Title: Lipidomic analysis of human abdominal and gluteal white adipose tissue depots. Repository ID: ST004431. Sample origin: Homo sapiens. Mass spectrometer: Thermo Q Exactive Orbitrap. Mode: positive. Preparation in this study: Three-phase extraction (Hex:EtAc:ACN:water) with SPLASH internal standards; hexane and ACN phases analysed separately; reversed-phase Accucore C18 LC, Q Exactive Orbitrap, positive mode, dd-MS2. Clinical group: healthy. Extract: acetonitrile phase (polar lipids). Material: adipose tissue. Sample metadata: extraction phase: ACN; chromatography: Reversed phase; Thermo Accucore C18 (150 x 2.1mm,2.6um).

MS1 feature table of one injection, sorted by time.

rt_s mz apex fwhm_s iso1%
1859 277.1289 1.5e5 948 -
1859 825.7752 7.6e4 125 -
1859 711.8240 7.1e4 151 -
1859 269.1370 5.7e4 48 -
1862 740.7664 9.7e4 347 -
1862 575.8486 8.1e4 299 -
1862 558.5109 6.4e4 21 -
1862 675.4162 6.0e4 56 -
1865 480.8419 2.8e5 456 -
1865 267.1581 9.1e4 777 -
1865 381.2257 9.0e4 339 -
1865 670.5636 7.6e4 919 -
1865 367.2466 6.1e4 151 -
1867 864.7662 2.4e5 1007 -
1867 601.5245 7.2e4 247 -
1867 436.8592 6.6e4 95 -
1867 408.9177 6.1e4 125 -
1870 411.1731 1.4e5 581 -
1870 469.3941 1.1e5 1074 -
1870 672.7790 1.0e5 390 -
1870 358.2010 7.0e4 21 -
1870 654.8592 5.8e4 40 -
1873 453.3264 1.8e5 1039 -
1873 954.7572 1.1e5 201 -
1873 614.9033 5.8e4 16 -
1875 298.2462 5.5e4 74 -
1878 573.8516 2.3e5 964 -
1878 269.2481 1.0e5 1260 -
1878 470.3339 8.8e4 587 -
1878 956.7550 7.8e4 164 -
1878 678.9041 5.8e4 32 -
1878 269.1369 5.5e4 11 -
1880 837.7374 6.2e4 32 -
1883 892.7973 1.6e5 996 -
1883 356.3892 5.8e4 29 -
1883 701.7949 5.6e4 21 -
1883 409.2572 5.0e4 24 -
1886 527.4359 1.3e5 1319 -
1886 846.4868 8.3e4 61 -
1886 1090.7325 5.9e4 26 -
1886 481.2849 5.7e4 53 -
1886 894.8111 5.6e4 34 -
1886 991.8062 5.4e4 16 -
1888 682.8075 2.8e5 286 -
1888 586.5422 1.9e5 876 -
1888 293.1966 1.4e5 1750 -
1888 647.3851 1.2e5 611 -
1888 879.7483 7.3e4 90 -
1891 284.9940 1.6e5 424 -
1891 475.3108 8.8e4 803 -
1891 305.1730 6.9e4 111 -
1891 270.2147 6.2e4 53 -
1891 794.7244 5.1e4 11 -
1894 295.1527 5.8e4 29 -
1896 838.7509 1.6e5 672 58
1896 337.2355 9.8e4 1172 -
1896 507.8606 8.6e4 643 -
1896 767.7854 7.5e4 403 -
1896 558.5106 6.1e4 53 -
1896 313.1626 5.6e4 21 -
1896 761.2228 5.3e4 11 -
1899 429.2621 1.7e5 416 -
1899 299.2223 8.3e4 1166 -
1899 464.9125 8.2e4 352 -
1899 586.8717 7.8e4 90 -
1902 309.2049 2.0e5 953 -
1902 518.8846 7.4e4 188 -
1902 537.3962 6.4e4 42 -
1902 359.8596 5.6e4 19 -
1904 684.8047 1.8e5 289 -
1904 808.7535 7.1e4 228 -
1904 699.5973 5.9e4 24 -
1907 548.8297 2.5e5 459 -
1907 820.7797 1.3e5 228 -
1907 420.9691 1.1e5 305 -
1907 478.1795 9.3e4 686 -
1907 570.4381 9.1e4 769 -
1907 333.3006 9.0e4 1228 -
1907 862.7515 8.8e4 737 -
1907 311.1273 5.9e4 29 -
1907 627.2380 5.5e4 32 -
1907 537.1677 5.4e4 61 -
1910 554.4635 8.1e4 440 -
1910 269.1368 6.9e4 61 -
1910 437.3467 6.2e4 66 -
1910 371.8855 6.0e4 53 -
1910 1034.7721 5.8e4 24 -
1910 683.6026 5.5e4 16 -
1912 439.8729 1.1e5 1001 -
1912 285.2987 8.8e4 793 -
1912 688.5227 8.1e4 408 -
1912 371.3275 7.8e4 1125 -
1912 283.2268 7.3e4 833 -
1912 413.2384 5.1e4 24 -
1915 1022.7449 8.1e4 154 -
1915 255.1961 7.3e4 58 -
1915 353.9015 6.1e4 64 -
1918 252.1893 1.2e5 1287 -
1918 803.5451 7.2e4 77 -
1918 330.2644 6.4e4 24 -
